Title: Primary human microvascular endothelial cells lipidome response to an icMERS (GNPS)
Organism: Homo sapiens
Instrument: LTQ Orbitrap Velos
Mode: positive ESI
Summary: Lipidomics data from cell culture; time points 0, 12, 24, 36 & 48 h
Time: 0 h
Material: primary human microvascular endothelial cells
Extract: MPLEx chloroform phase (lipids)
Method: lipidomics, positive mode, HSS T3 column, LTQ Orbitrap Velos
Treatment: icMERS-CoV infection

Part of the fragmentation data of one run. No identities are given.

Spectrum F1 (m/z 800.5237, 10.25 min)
strong (>30%): 227.199 255.232
medium (5-30%): 133.085 147.813 211.237 307.261 489.402 589.329 656.603 689.736

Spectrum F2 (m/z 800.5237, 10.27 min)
strong (>30%): 765.564 782.860 783.638 791.763
medium (5-30%): 227.147 255.196 615.611 770.305 771.291 792.752

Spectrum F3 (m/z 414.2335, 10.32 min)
strong (>30%): 351.321 369.278 396.266 397.288
medium (5-30%): 309.285 356.111 368.219 379.339 395.322 405.743

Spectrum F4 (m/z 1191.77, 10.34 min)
strong (>30%): 1191.781
medium (5-30%): 935.612 943.442 1054.203 1068.604 1104.927 1128.785 1155.864 1173.650 1174.457

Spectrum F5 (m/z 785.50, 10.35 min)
strong (>30%): 227.199
medium (5-30%): 133.085 139.072 177.112 207.998
weak (<5%): 111.042 155.069 244.262 656.003 682.861

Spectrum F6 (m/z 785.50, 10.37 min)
strong (>30%): 392.270 393.282 394.286 725.559 755.300 768.479 769.308 777.244
medium (5-30%): 227.194 756.152

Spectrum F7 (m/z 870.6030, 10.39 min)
strong (>30%): 685.738
medium (5-30%): 496.107 772.505 783.640 785.627 835.648 840.780 852.457 853.090 853.754

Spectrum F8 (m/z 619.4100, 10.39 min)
strong (>30%): 133.085 177.111 277.215 447.256 559.381
medium (5-30%): 165.090 209.116 221.137 233.189 321.241

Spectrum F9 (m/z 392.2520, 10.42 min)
strong (>30%): 308.195 374.242
medium (5-30%): 207.112 392.253
weak (<5%): 224.139

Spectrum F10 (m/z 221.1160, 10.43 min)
strong (>30%): 221.116
medium (5-30%): 137.059 165.054 179.106 193.122
weak (<5%): 151.075 151.111 165.091 175.111 203.106

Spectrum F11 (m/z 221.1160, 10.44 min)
strong (>30%): 165.029
medium (5-30%): 179.176 193.146 203.104
weak (<5%): 163.155 175.176

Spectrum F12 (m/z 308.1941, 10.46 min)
strong (>30%): 207.112 224.139 308.196
medium (5-30%): 102.091 290.185
weak (<5%): 123.055 225.123 234.123 281.116 291.170

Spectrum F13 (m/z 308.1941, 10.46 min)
strong (>30%): 207.086 224.137
medium (5-30%): 225.150 290.173 291.175

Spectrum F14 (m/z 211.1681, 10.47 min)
strong (>30%): 211.168
medium (5-30%): 95.085 109.101 123.080 123.116 127.075 141.090 165.163
weak (<5%): 97.100 137.096

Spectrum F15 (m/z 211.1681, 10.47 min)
strong (>30%): 165.178
medium (5-30%): 95.123 97.117 109.086 123.096 127.065 137.097 141.108 155.097 193.131

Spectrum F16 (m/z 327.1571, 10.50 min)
strong (>30%): 205.085 309.147
medium (5-30%): 281.116
weak (<5%): 149.059 177.054 327.159

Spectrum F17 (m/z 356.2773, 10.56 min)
strong (>30%): 227.120 339.286
medium (5-30%): 320.381
weak (<5%): 233.134 234.158 300.225 311.382 337.735

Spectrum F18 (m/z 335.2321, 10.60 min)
strong (>30%): 317.265
medium (5-30%): 123.058 195.169 233.236 265.141 277.242 289.153 293.307 299.178 303.249

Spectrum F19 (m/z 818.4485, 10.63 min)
strong (>30%): 111.044 129.054 183.101 201.112
medium (5-30%): 101.059 255.158 311.148 329.158 383.205 401.216

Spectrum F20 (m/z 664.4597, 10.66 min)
strong (>30%): 133.085 233.189 234.193 277.215 278.218 563.368
medium (5-30%): 121.064 134.089 165.090 177.111

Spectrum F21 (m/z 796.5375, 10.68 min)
strong (>30%): 121.064 133.085 147.080 233.189 277.215
medium (5-30%): 131.070 149.095 163.111 165.090 177.112

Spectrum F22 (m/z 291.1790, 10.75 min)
strong (>30%): 235.123 273.230
medium (5-30%): 151.114 169.202 179.059 190.166 207.191 221.168 234.259 245.253

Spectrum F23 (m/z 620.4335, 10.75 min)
strong (>30%): 133.085 233.189 277.215 278.218
medium (5-30%): 121.064 134.088 147.080 165.090 177.111 234.192

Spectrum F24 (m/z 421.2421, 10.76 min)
strong (>30%): 376.258
medium (5-30%): 291.193 375.250
weak (<5%): 281.244

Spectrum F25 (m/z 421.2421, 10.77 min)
strong (>30%): 319.162 376.279
medium (5-30%): 337.162 375.279 403.302
weak (<5%): 320.144

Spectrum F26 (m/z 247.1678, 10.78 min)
strong (>30%): 247.168
medium (5-30%): 149.059 163.111 177.090 191.106 201.127 229.158
weak (<5%): 125.096 135.080 149.096

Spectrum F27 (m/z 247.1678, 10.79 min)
strong (>30%): 177.118 191.090 229.163
medium (5-30%): 125.108 135.105 149.071 163.143 175.145 203.170 219.183

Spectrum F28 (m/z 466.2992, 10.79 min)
strong (>30%): 291.193 375.250
medium (5-30%): 235.118 236.126 337.185
weak (<5%): 253.129 319.175 320.183

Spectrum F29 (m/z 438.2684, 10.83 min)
strong (>30%): 394.253 421.315 422.232
medium (5-30%): 245.234 365.309 379.354 381.242 383.182 393.304 403.412

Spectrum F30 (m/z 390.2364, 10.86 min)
strong (>30%): 306.215
medium (5-30%): 307.146
weak (<5%): 223.085 362.235 372.245

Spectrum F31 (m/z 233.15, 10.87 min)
strong (>30%): 135.103 149.187 163.156 177.163 191.156 205.144 215.135
medium (5-30%): 107.145 175.210 187.135

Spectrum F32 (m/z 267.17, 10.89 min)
strong (>30%): 211.104
medium (5-30%): 98.995 155.015 209.207 231.213 249.140

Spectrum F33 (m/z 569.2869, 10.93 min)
strong (>30%): 285.127 325.175 327.181 560.254 560.855
medium (5-30%): 135.025 265.125 497.215 552.341 561.463

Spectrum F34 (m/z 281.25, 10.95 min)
strong (>30%): 263.217
medium (5-30%): 123.098 169.208 205.237 207.167 221.160 223.211 225.190 235.193 245.228

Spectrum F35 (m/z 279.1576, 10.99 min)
strong (>30%): 205.057
medium (5-30%): 148.997 195.070 261.206
weak (<5%): 137.123 151.115 203.179 221.162 223.176 243.185

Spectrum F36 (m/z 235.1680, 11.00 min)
strong (>30%): 235.168
medium (5-30%): 135.080 137.059 151.075 161.095 165.090 175.111 179.106 217.158
weak (<5%): 97.100

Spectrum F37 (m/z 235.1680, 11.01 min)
strong (>30%): 97.097 135.058 151.066 165.099 179.139 193.228 217.159
medium (5-30%): 113.104 175.115 207.192

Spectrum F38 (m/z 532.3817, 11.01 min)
strong (>30%): 121.064 133.085 165.090 233.189 234.192 277.215 278.218
medium (5-30%): 134.089 147.080 166.094

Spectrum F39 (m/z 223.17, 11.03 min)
strong (>30%): 223.168
weak (<5%): 139.075 152.083 153.091 167.106

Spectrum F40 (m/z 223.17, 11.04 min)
strong (>30%): 205.187
medium (5-30%): 123.123 139.169 149.056 153.177 165.131 167.075 177.168 187.238 195.207

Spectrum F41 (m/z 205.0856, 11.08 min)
strong (>30%): 135.025 149.104 163.144 187.188
medium (5-30%): 95.122 107.126 147.148 161.115 177.120 188.077

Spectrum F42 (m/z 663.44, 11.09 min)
strong (>30%): 133.085 277.215 495.263 551.326
medium (5-30%): 121.064 165.090 177.111 233.189 439.200 607.387

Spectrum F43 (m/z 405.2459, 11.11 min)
strong (>30%): 170.141 303.180 375.250
medium (5-30%): 169.133 291.193 321.191
weak (<5%): 135.066 219.124

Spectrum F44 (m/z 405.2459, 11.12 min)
strong (>30%): 303.208 375.283
medium (5-30%): 170.162 387.297
weak (<5%): 169.152

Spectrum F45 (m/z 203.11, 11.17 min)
strong (>30%): 161.096 175.111
medium (5-30%): 135.080 175.075
weak (<5%): 133.064 147.080 161.132

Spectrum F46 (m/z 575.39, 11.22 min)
strong (>30%): 133.085 177.111 277.215 403.231 515.355
medium (5-30%): 121.064 165.090 209.117 233.189 321.241

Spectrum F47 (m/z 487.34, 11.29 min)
strong (>30%): 133.085 165.090 315.179
medium (5-30%): 121.064 233.190 277.214 384.115 402.126 427.302 470.187

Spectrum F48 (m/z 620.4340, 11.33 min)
strong (>30%): 133.085 233.189 277.215
medium (5-30%): 121.064 147.080 165.090 177.111 209.116 259.205 321.241

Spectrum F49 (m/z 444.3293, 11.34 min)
strong (>30%): 121.064 133.085 165.090 315.179
medium (5-30%): 177.111 209.116 227.127 233.189 277.215 427.303

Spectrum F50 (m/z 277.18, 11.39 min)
strong (>30%): 155.146 165.182 219.164 221.153 259.228
medium (5-30%): 149.071 193.175 203.118 231.188 233.234

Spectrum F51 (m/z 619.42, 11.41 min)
strong (>30%): 133.085 165.090 177.111 233.189 277.215
medium (5-30%): 121.064 209.116 321.241 447.257 559.382

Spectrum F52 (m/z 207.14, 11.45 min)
strong (>30%): 123.085 149.105 151.122 165.143 189.135
medium (5-30%): 57.028 109.151 147.171 161.198 163.141

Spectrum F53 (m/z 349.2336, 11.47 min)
strong (>30%): 249.168 279.177 331.252
medium (5-30%): 123.136 195.105 261.220 291.254 303.277 313.352 319.315

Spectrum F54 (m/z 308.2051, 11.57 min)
strong (>30%): 291.163
medium (5-30%): 207.139 224.218 290.214
weak (<5%): 232.271 262.229 266.127 272.165 273.239 280.335

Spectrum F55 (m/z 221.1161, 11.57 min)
strong (>30%): 165.054 179.106 221.116
weak (<5%): 147.080 151.075 161.096 165.091 193.122 203.106 203.142

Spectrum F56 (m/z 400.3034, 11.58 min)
strong (>30%): 121.064 165.090 199.072 200.076 271.153
medium (5-30%): 133.085 143.010 209.116 299.163 300.164

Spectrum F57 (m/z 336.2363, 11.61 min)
strong (>30%): 291.258 318.347
medium (5-30%): 149.168 196.181 280.331 290.327 294.289 304.273 308.190 319.321

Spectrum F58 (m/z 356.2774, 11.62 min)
strong (>30%): 227.094 339.252
medium (5-30%): 320.256
weak (<5%): 233.100 234.131 300.152 311.302 337.755

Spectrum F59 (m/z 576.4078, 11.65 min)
strong (>30%): 133.085 165.090 233.189 277.215 278.218
medium (5-30%): 121.064 134.089 166.094 177.111 234.193

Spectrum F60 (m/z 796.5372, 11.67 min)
strong (>30%): 133.085 233.189 277.215
medium (5-30%): 121.064 131.070 147.080 149.096 165.090 177.111 259.204

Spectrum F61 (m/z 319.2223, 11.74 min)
strong (>30%): 197.130 221.195 249.144 263.073 301.235
medium (5-30%): 137.127 179.141 207.086 217.199 291.271

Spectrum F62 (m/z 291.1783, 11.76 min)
strong (>30%): 235.081 273.182
medium (5-30%): 149.152 151.092 169.107 179.074 207.065 245.264
weak (<5%): 221.157 233.273

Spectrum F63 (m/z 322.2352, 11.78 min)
strong (>30%): 304.283
medium (5-30%): 220.104 236.142 263.259 276.238 277.255 286.348 294.237 303.267 305.200

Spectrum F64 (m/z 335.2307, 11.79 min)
strong (>30%): 265.211 303.237 317.238
medium (5-30%): 133.105 177.134 195.128 223.244 233.232 277.119 299.296

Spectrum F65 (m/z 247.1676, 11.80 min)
strong (>30%): 247.168
medium (5-30%): 149.059 163.111 177.090 191.106 201.127 229.158
weak (<5%): 135.080 173.096 203.142

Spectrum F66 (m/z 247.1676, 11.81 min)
strong (>30%): 177.114 191.120 229.153
medium (5-30%): 107.103 125.079 149.109 163.202 189.127 203.217 219.176

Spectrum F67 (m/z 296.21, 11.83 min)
strong (>30%): 278.266 279.224
medium (5-30%): 222.169 223.160 261.301
weak (<5%): 167.132 212.224 240.224 243.237 260.318

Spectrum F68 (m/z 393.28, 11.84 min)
strong (>30%): 308.196 309.199 375.246
medium (5-30%): 149.059 261.145 307.184 333.239
weak (<5%): 290.246 291.185 335.303

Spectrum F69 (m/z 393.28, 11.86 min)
strong (>30%): 375.277 376.291
medium (5-30%): 309.223 393.284
weak (<5%): 291.221 308.236 333.308 335.292 347.380 357.246

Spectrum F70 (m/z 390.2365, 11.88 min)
strong (>30%): 306.200
medium (5-30%): 307.176 362.254
weak (<5%): 223.129

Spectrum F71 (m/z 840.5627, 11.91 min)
strong (>30%): 133.085 233.189 277.215
medium (5-30%): 121.064 131.070 147.080 149.096 165.090 177.111 259.204

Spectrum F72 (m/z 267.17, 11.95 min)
strong (>30%): 211.119
medium (5-30%): 98.993 155.062 249.202
weak (<5%): 209.208 231.202

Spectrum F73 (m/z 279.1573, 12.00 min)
strong (>30%): 205.051
medium (5-30%): 149.035 261.237
weak (<5%): 195.234 221.219 223.186 243.241

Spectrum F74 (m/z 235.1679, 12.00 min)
strong (>30%): 235.168
medium (5-30%): 97.100 137.059 151.075 161.095 165.090 179.106 217.158
weak (<5%): 123.043 193.121

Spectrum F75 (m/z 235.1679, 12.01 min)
strong (>30%): 97.121 151.098 165.119 179.123 217.182
medium (5-30%): 83.116 137.055 189.191 193.159 207.188

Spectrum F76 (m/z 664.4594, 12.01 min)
strong (>30%): 133.085 233.189 277.215 278.218
medium (5-30%): 121.064 134.089 147.080 165.090 177.111 234.193

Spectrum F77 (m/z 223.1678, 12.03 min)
strong (>30%): 205.144
medium (5-30%): 123.162 139.088 149.112 153.101 163.116 167.135 177.082 195.184 207.011

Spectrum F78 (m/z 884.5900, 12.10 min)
strong (>30%): 133.085 233.189 277.215
medium (5-30%): 121.064 131.070 147.080 165.090 175.096 177.111 259.204

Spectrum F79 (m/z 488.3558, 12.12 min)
strong (>30%): 121.064 133.085 165.090 166.094 234.192 277.215 278.218 360.208
medium (5-30%): 134.089 233.189

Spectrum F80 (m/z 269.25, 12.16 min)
strong (>30%): 109.095 127.113 233.221 251.228
medium (5-30%): 123.148 137.120 149.131 151.154 177.156 191.177

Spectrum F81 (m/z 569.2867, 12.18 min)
strong (>30%): 285.164 325.197 560.312
medium (5-30%): 135.067 265.126 283.135 327.221 497.145 551.444 561.064

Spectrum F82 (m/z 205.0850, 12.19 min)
strong (>30%): 135.071 149.157 163.204 187.143
medium (5-30%): 121.161 123.083 145.176 161.155 177.168
weak (<5%): 159.105

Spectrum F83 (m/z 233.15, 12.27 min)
strong (>30%): 135.045 149.162 163.134 177.121 205.114 215.169
medium (5-30%): 107.128 111.089 121.151 175.180

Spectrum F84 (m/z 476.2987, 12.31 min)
strong (>30%): 191.122 458.276 459.278
medium (5-30%): 309.190 364.340 413.387 420.321 431.337 441.389 467.658

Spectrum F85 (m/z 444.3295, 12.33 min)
strong (>30%): 121.064 133.085 165.090 277.215 315.179
medium (5-30%): 177.111 209.116 227.127 233.189 427.303

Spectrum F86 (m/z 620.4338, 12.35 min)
strong (>30%): 133.085 233.189 234.193 277.215 278.218
medium (5-30%): 121.064 134.089 147.080 165.090 177.111

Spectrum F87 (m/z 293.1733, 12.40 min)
strong (>30%): 149.059 293.173
medium (5-30%): 109.101
weak (<5%): 95.085 121.028 121.100 123.116 137.095 209.116 237.111

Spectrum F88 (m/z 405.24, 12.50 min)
strong (>30%): 170.141 291.193 303.180 375.250
medium (5-30%): 155.117 169.133 321.191
weak (<5%): 135.066 151.122 219.124

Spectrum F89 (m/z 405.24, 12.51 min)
strong (>30%): 303.189 375.266
medium (5-30%): 169.154 170.137 387.294
weak (<5%): 331.245

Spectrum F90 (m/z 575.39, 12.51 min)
strong (>30%): 133.085 165.090 177.111 233.189 277.215 403.231
medium (5-30%): 121.064 209.116 321.242 515.355

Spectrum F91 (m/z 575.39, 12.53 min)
strong (>30%): 558.390
medium (5-30%): 515.392 559.437
weak (<5%): 567.136

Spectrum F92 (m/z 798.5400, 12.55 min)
strong (>30%): 133.085 177.111 227.200 277.215 278.218
medium (5-30%): 134.089 233.189 234.193 279.221 798.546

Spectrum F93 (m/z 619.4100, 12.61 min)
strong (>30%): 133.085 165.090 177.111 233.189 277.215
medium (5-30%): 121.064 209.116 321.241 447.257 559.381

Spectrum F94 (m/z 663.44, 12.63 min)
strong (>30%): 133.085 233.189 277.215 439.201 495.264
medium (5-30%): 121.064 147.080 165.090 177.112 551.327

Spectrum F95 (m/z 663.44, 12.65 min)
strong (>30%): 603.495 646.475
medium (5-30%): 551.422 607.449
weak (<5%): 655.143

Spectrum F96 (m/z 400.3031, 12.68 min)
strong (>30%): 165.091 199.072 200.076 271.152
medium (5-30%): 121.064 133.085 143.009 209.116 277.214 300.164

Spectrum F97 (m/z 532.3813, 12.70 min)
strong (>30%): 133.085 165.090 234.192 277.215 278.218
medium (5-30%): 121.064 134.089 177.111 233.189 404.234

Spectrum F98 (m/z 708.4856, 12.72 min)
strong (>30%): 133.085 233.189 277.215 278.218
medium (5-30%): 121.064 134.089 147.080 165.090 177.111 234.192

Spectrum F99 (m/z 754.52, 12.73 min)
strong (>30%): 133.085 277.215 278.218
medium (5-30%): 134.089 165.090 177.111 227.199 233.189 234.192 279.221

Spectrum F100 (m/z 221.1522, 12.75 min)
strong (>30%): 221.152
medium (5-30%): 133.064 137.059 147.080 151.075 165.090 175.111 179.106 193.122 203.142
